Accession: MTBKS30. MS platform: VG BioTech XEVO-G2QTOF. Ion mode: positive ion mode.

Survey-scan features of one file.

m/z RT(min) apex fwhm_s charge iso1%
186.956 1.66 4.8e2 3 - -
344.091 1.66 9.1e2 5 - -
344.086 1.71 5.6e2 1 - -
229.152 1.71 4.4e2 1 - -
130.049 1.74 1.1e3 3 - -
186.959 1.74 4.4e2 1 - -
202.143 1.75 6.4e2 1 - -
251.137 1.75 5.7e2 1 2 44
165.053 1.75 4.9e2 2 - -
127.039 1.76 4.8e2 2 - -
199.154 1.76 6.2e2 2 - -
202.146 1.76 4.6e2 1 - -
199.150 1.77 7.5e2 2 - -
145.049 1.77 4.3e2 3 - -
251.139 1.77 6.4e2 2 - -
136.074 1.77 4.8e2 2 - -
277.070 1.77 4.9e2 0 - -
165.054 1.78 8.4e2 3 - -
292.027 1.78 5.0e2 1 - -
203.081 1.78 5.6e2 2 1 22
176.091 1.79 8.1e2 6 - -
182.081 1.79 1.4e3 3 - -
101.023 1.79 4.7e2 0 - -
222.095 1.79 5.8e2 4 - -
158.117 1.80 4.3e2 2 - -
122.068 1.81 1.1e3 4 - -
142.123 1.81 5.6e2 1 - -
186.957 1.81 5.3e2 2 - -
242.139 1.81 1.1e3 4 - -
476.119 1.83 4.6e2 2 - -
206.085 1.84 4.7e2 2 - -
130.966 1.84 8.8e2 14 - -
268.101 1.84 4.7e2 1 - -
353.141 1.85 4.4e2 1 - -
268.103 1.86 6.8e2 2 - -
198.152 1.86 5.4e2 1 - -
146.059 1.86 9.3e2 4 - -
167.070 1.87 1.2e3 3 - -
181.051 1.87 6.8e2 4 - -
86.096 1.88 7.5e2 5 - -
181.048 1.88 5.6e2 1 - -
212.094 1.88 5.0e2 3 - -
203.178 1.88 5.0e2 1 - -
212.091 1.89 5.3e2 2 - -
186.960 1.90 4.2e2 1 - -
188.126 1.91 4.4e2 1 - -
130.964 1.91 8.6e2 1 - -
145.050 1.91 4.8e2 2 - -
158.003 1.92 5.4e2 3 - -
476.117 1.93 7.5e2 1 - -
305.172 1.93 5.9e2 1 - -
152.056 1.93 4.8e2 3 - -
364.231 1.93 4.4e2 2 - -
130.966 1.94 8.9e2 4 - -
186.076 1.94 4.4e2 5 - -
181.050 1.94 7.0e2 3 - -
128.951 1.94 4.8e2 7 - -
302.089 1.95 5.2e2 2 - -
139.039 1.95 7.7e2 3 - -
474.101 1.96 4.4e2 1 - -
355.104 1.96 4.7e2 2 - -
326.141 1.96 5.3e2 2 - -
474.110 1.96 4.9e2 3 - -
259.073 1.97 7.3e2 5 - -
141.958 1.97 6.2e2 6 - -
146.060 1.97 7.9e2 2 - -
265.155 1.97 4.9e2 1 - -
291.082 1.98 4.8e2 2 - -
138.090 1.98 4.3e2 2 - -
138.092 1.99 4.6e2 3 - -
121.065 1.99 6.3e2 2 - -
137.061 1.99 4.4e2 1 - -
222.100 2.00 5.1e2 1 - -
165.055 2.00 5.5e2 4 - -
222.092 2.00 8.1e2 1 - -
237.090 2.00 4.3e2 1 - -
259.074 2.01 8.8e2 3 - -
211.060 2.01 6.4e2 3 - -
237.084 2.01 6.0e2 1 - -
204.064 2.01 4.4e2 1 - -
204.084 2.01 1.0e3 3 - -
137.058 2.01 5.0e2 2 - -
130.968 2.01 6.2e2 1 - -
222.097 2.01 9.2e2 1 - -
212.092 2.01 5.4e2 3 - -
124.039 2.02 5.6e2 2 - -
363.157 2.02 4.7e2 1 - -
352.139 2.02 1.0e3 3 - -
176.088 2.02 6.0e2 1 - -
222.094 2.03 6.5e2 1 1 25
468.154 2.04 9.3e2 3 - -
169.103 2.04 5.8e2 1 - -
163.057 2.04 5.2e2 2 - -
306.101 2.05 7.4e2 3 - -
474.107 2.05 5.5e2 1 - -
85.029 2.05 4.5e2 2 - -
229.107 2.05 1.1e3 2 - -
163.060 2.05 5.4e2 4 - -
233.981 2.06 8.8e2 3 - -
400.151 2.06 4.2e2 1 - -
258.096 2.06 6.3e2 2 - -
211.097 2.06 5.4e2 1 - -
361.177 2.06 1.2e3 1 1 15
127.038 2.06 9.2e2 4 - -
169.105 2.06 8.5e2 3 - -
172.061 2.06 5.9e2 1 - -
318.040 2.06 8.1e2 3 - -
582.167 2.06 7.1e2 2 1 34
145.049 2.07 1.0e3 2 - -
474.110 2.07 4.7e2 4 - -
282.159 2.07 4.4e2 1 - -
480.234 2.07 4.2e2 1 - -
474.099 2.08 4.4e2 1 - -
361.180 2.08 1.1e3 3 - -
240.160 2.08 9.5e2 3 1 25
258.097 2.08 6.5e2 3 - -
197.059 2.08 6.2e2 3 - -
476.129 2.08 1.4e3 0 1 11
240.156 2.09 1.0e3 1 - -
319.048 2.09 5.3e2 2 - -
172.578 2.09 4.4e2 3 - -
353.086 2.12 5.0e2 2 - -
426.024 2.12 5.2e2 0 - -
209.045 2.12 6.4e2 3 - -
293.114 2.13 8.2e2 3 - -
271.076 2.13 4.9e2 1 - -
293.117 2.13 8.9e2 2 - -
371.103 2.13 5.6e2 1 - -
190.105 2.13 5.1e2 1 - -
169.050 2.14 4.7e2 3 - -
182.118 2.14 1.3e3 3 - -
345.146 2.14 1.1e3 3 - -
181.049 2.14 6.9e2 8 - -
371.096 2.14 6.9e2 1 - -
150.073 2.14 5.7e2 3 - -
311.127 2.15 6.7e2 3 - -
426.021 2.15 5.9e2 1 - -
190.107 2.15 7.8e2 3 - -
179.033 2.15 6.4e2 4 - -
370.244 2.15 8.6e2 2 1 17
798.137 2.15 4.3e2 1 - -
353.087 2.16 1.3e3 2 - -
798.128 2.16 5.7e2 3 - -
144.102 2.16 5.5e2 3 - -
182.116 2.16 5.9e2 1 - -
411.068 2.17 1.3e3 4 - -
467.050 2.17 1.1e3 3 - -
197.048 2.17 5.3e2 3 - -
796.115 2.17 4.9e2 3 - -
605.227 2.17 8.3e2 1 - -
337.091 2.17 4.5e2 2 - -
321.094 2.17 1.4e3 3 - -
426.020 2.17 7.8e2 2 - -
468.054 2.18 4.5e2 1 - -
121.087 2.18 4.8e2 1 - -
458.157 2.18 6.5e2 2 - -
488.172 2.18 5.3e2 3 - -
121.084 2.18 5.0e2 2 - -
139.039 2.19 9.2e2 4 - -
488.178 2.19 6.0e2 1 - -
443.158 2.19 5.3e2 2 - -
313.097 2.19 4.7e2 2 - -
458.167 2.19 4.4e2 2 - -
353.088 2.19 1.3e3 2 - -
371.096 2.19 8.6e2 1 - -
129.054 2.19 6.4e2 4 - -
259.129 2.19 9.2e2 2 - -
373.106 2.19 8.0e2 1 - -
197.044 2.19 4.9e2 2 - -
426.026 2.20 7.3e2 2 1 15
345.181 2.20 5.2e2 1 - -
467.042 2.20 5.1e2 1 - -
467.058 2.20 7.5e2 1 - -
156.101 2.21 7.2e2 1 1 15
356.108 2.21 8.0e2 3 - -
164.582 2.21 6.1e2 3 - -
467.052 2.21 5.7e2 1 - -
318.156 2.21 4.6e2 1 - -
400.147 2.21 1.2e3 3 1 16
181.051 2.21 4.8e2 1 - -
224.165 2.22 8.8e2 3 - -
128.950 2.22 4.4e2 1 - -
327.110 2.22 4.8e2 1 - -
337.088 2.22 5.3e2 6 - -
345.182 2.22 6.5e2 2 - -
411.061 2.22 5.3e2 0 - -
400.137 2.22 6.8e2 1 - -
373.111 2.23 9.5e2 2 - -
147.065 2.23 7.4e2 5 - -
186.955 2.23 6.1e2 3 - -
427.206 2.23 1.2e3 3 - -
157.049 2.23 9.0e2 5 - -
356.104 2.23 6.3e2 3 - -
181.049 2.24 6.9e2 3 - -
373.114 2.24 1.2e3 5 - -
167.070 2.24 9.3e2 3 - -
138.054 2.25 5.3e2 3 - -
138.088 2.25 4.6e2 1 - -
337.093 2.26 6.7e2 3 - -
153.053 2.26 4.3e2 3 - -
467.048 2.26 5.1e2 1 1 32
149.020 2.26 4.5e2 1 - -
186.958 2.26 4.3e2 1 - -
209.091 2.27 1.0e3 3 1 17
605.240 2.27 4.8e2 2 - -
149.023 2.27 4.3e2 3 - -
192.065 2.27 9.2e2 2 - -
157.046 2.27 5.6e2 1 - -
167.089 2.28 1.0e3 1 - -
235.057 2.28 4.9e2 1 - -
135.568 2.29 6.3e2 2 - -
362.144 2.29 5.9e2 2 - -
181.078 2.29 4.3e2 1 - -
261.087 2.29 4.5e2 1 - -
355.152 2.29 4.4e2 2 - -
137.059 2.30 7.0e2 3 - -
167.086 2.30 6.2e2 1 - -
245.097 2.30 4.3e2 2 - -
289.082 2.30 1.2e3 2 - -
168.064 2.30 8.9e2 3 - -
165.054 2.31 4.9e2 4 - -
186.956 2.31 4.4e2 2 - -
289.080 2.31 1.4e3 1 1 17
283.164 2.31 5.5e2 1 - -
158.002 2.32 5.7e2 6 - -
245.092 2.32 5.2e2 1 - -
186.956 2.34 6.3e2 3 - -
289.082 2.34 1.3e3 3 - -
128.950 2.34 4.2e2 8 - -
210.112 2.34 1.1e3 2 - -
251.137 2.35 6.1e2 1 - -
130.966 2.36 9.0e2 14 - -
182.081 2.36 1.1e3 2 - -
321.144 2.36 5.2e2 2 - -
227.102 2.37 8.6e2 2 - -
164.070 2.37 5.2e2 2 - -
382.186 2.37 4.4e2 2 - -
221.092 2.37 1.1e3 3 - -
359.091 2.37 7.4e2 3 - -
605.236 2.37 5.5e2 2 - -
195.065 2.37 4.5e2 3 - -
158.006 2.37 4.4e2 1 - -
320.171 2.38 5.9e2 2 - -
158.117 2.38 1.0e3 2 - -
483.195 2.38 1.3e3 1 - -
355.145 2.39 7.5e2 1 - -
289.084 2.39 6.0e2 1 1 20
385.113 2.39 9.7e2 3 - -
619.249 2.40 5.7e2 1 1 37
139.039 2.40 7.1e2 2 - -
169.048 2.40 5.3e2 2 - -
171.065 2.40 6.4e2 2 - -
373.103 2.40 5.3e2 1 - -
202.106 2.40 5.1e2 3 - -
307.095 2.41 4.9e2 1 - -
221.092 2.41 8.9e2 2 - -
373.112 2.42 6.1e2 1 - -
147.044 2.42 4.5e2 3 - -
474.151 2.42 4.3e2 1 - -
221.120 2.42 6.9e2 1 - -
138.054 2.42 4.4e2 3 - -
371.097 2.42 4.3e2 3 - -
250.130 2.43 1.1e3 2 - -
373.116 2.43 5.6e2 1 - -
605.283 2.43 5.4e2 2 - -
356.151 2.43 5.8e2 3 - -
164.070 2.44 6.4e2 3 - -
337.139 2.44 9.7e2 2 - -
325.087 2.44 5.1e2 1 - -
195.065 2.45 4.8e2 1 - -
253.146 2.45 6.4e2 1 - -
371.097 2.45 6.1e2 3 - -
605.239 2.45 9.6e2 2 1 45
155.033 2.46 4.5e2 1 - -
203.139 2.46 5.0e2 2 - -
284.163 2.46 5.0e2 1 - -
181.085 2.46 5.6e2 1 - -
153.054 2.46 4.3e2 3 - -
373.112 2.46 7.4e2 3 - -
660.167 2.46 4.6e2 2 - -
193.071 2.47 8.2e2 4 - -
157.050 2.47 4.6e2 5 - -
167.070 2.47 4.3e2 3 - -
605.221 2.48 7.0e2 1 - -
181.048 2.48 4.2e2 2 - -
658.155 2.48 5.8e2 1 - -
365.119 2.48 4.3e2 2 - -
517.148 2.48 5.6e2 1 - -
165.112 2.48 4.4e2 1 - -
249.120 2.48 4.9e2 1 1 23
372.222 2.49 5.4e2 2 - -
327.106 2.49 4.3e2 2 - -
658.164 2.50 4.6e2 1 - -
182.984 2.51 4.3e2 5 - -
186.956 2.51 6.2e2 1 - -
235.144 2.52 1.3e3 3 - -
117.054 2.52 5.1e2 3 - -
171.992 2.52 4.8e2 1 - -
421.162 2.54 4.6e2 1 - -
235.060 2.54 5.7e2 3 - -
213.076 2.55 1.1e3 3 - -
212.067 2.55 4.4e2 2 - -
141.958 2.55 5.4e2 1 - -
180.100 2.55 4.3e2 1 - -
180.102 2.56 6.0e2 1 - -
258.133 2.56 4.7e2 1 - -
139.039 2.57 1.4e3 3 - -
281.099 2.57 1.1e3 2 - -
209.153 2.57 5.6e2 3 - -
387.153 2.57 4.7e2 2 - -
281.096 2.58 1.2e3 1 - -
135.101 2.58 1.2e3 3 - -
158.003 2.59 6.1e2 4 - -
499.137 2.60 5.7e2 2 - -
182.984 2.60 4.4e2 3 - -
207.101 2.60 7.6e2 4 - -
345.131 2.61 6.3e2 3 - -
186.955 2.61 4.5e2 2 - -
193.071 2.63 6.6e2 3 - -
258.134 2.63 1.1e3 3 - -
193.068 2.63 5.2e2 2 - -
273.061 2.63 6.4e2 4 - -
501.147 2.63 5.7e2 2 - -
691.179 2.63 5.4e2 2 - -
171.992 2.63 4.4e2 1 - -
691.202 2.64 1.0e3 0 1 28
736.167 2.64 4.7e2 1 - -
501.139 2.64 5.2e2 3 - -
519.155 2.64 4.2e2 1 - -
454.171 2.65 6.7e2 2 - -
747.151 2.65 7.1e2 1 - -
1417.405 2.65 9.9e2 1 1 123
726.220 2.65 6.3e2 1 - -
519.149 2.65 6.0e2 1 - -
808.105 2.65 5.4e2 1 1 25
1415.408 2.65 4.5e2 1 - -
518.138 2.66 1.1e3 4 - -
804.148 2.66 7.2e2 1 - -
736.666 2.66 6.0e2 1 - -
762.112 2.66 4.2e2 1 - -
143.089 2.66 4.6e2 1 - -
803.126 2.66 1.1e3 1 - -
706.172 2.67 8.9e2 2 - -
735.656 2.67 8.3e2 3 2 95
167.068 2.67 5.5e2 1 - -
1416.397 2.67 5.1e2 2 - -
803.153 2.67 9.4e2 1 - -
323.055 2.67 7.0e2 3 - -
726.232 2.67 6.0e2 2 - -
1090.752 2.67 4.5e2 2 - -
1415.365 2.67 8.4e2 3 1 74
808.132 2.67 5.3e2 2 - -
164.042 2.67 1.2e3 4 - -
500.127 2.67 5.2e2 3 - -
763.117 2.67 5.0e2 2 - -
950.324 2.67 4.9e2 2 - -
1418.416 2.67 4.9e2 2 1 50
224.137 2.67 9.6e2 1 - -
167.071 2.67 4.6e2 3 - -
205.123 2.68 1.0e3 3 - -
804.154 2.68 5.3e2 1 1 50
533.134 2.68 4.5e2 1 - -
500.120 2.68 4.4e2 1 - -
165.091 2.68 6.0e2 2 - -
762.113 2.68 6.5e2 1 - -
183.065 2.68 9.8e2 3 1 17
177.127 2.68 4.9e2 2 - -
723.182 2.68 4.2e2 3 - -
711.215 2.69 1.1e3 1 - -
130.967 2.69 5.3e2 3 - -
243.144 2.69 1.3e3 1 - -
448.200 2.69 1.1e3 1 - -
706.179 2.69 7.0e2 2 - -
178.058 2.69 4.3e2 2 - -
181.048 2.69 4.8e2 2 - -
726.224 2.69 4.3e2 0 - -
248.129 2.70 8.2e2 3 - -
267.159 2.70 5.7e2 2 - -
165.054 2.70 5.3e2 2 - -
495.234 2.70 4.8e2 2 - -
804.145 2.70 5.7e2 1 - -
182.986 2.70 4.9e2 4 - -
158.004 2.71 4.8e2 2 - -
708.203 2.71 4.3e2 1 - -
449.198 2.71 6.5e2 1 - -
227.091 2.71 5.8e2 2 - -
346.135 2.71 4.8e2 1 - -
726.238 2.71 4.5e2 1 - -
684.228 2.71 4.9e2 3 - -
519.147 2.71 4.7e2 1 - -
708.176 2.71 8.4e2 2 - -
167.069 2.71 4.8e2 4 - -
205.120 2.72 5.4e2 0 - -
804.135 2.72 7.7e2 4 - -
227.094 2.72 5.6e2 1 - -
321.144 2.72 6.3e2 1 - -
736.650 2.72 4.6e2 1 - -
716.095 2.72 4.7e2 2 - -
449.193 2.73 6.1e2 1 - -
287.115 2.73 5.3e2 2 - -
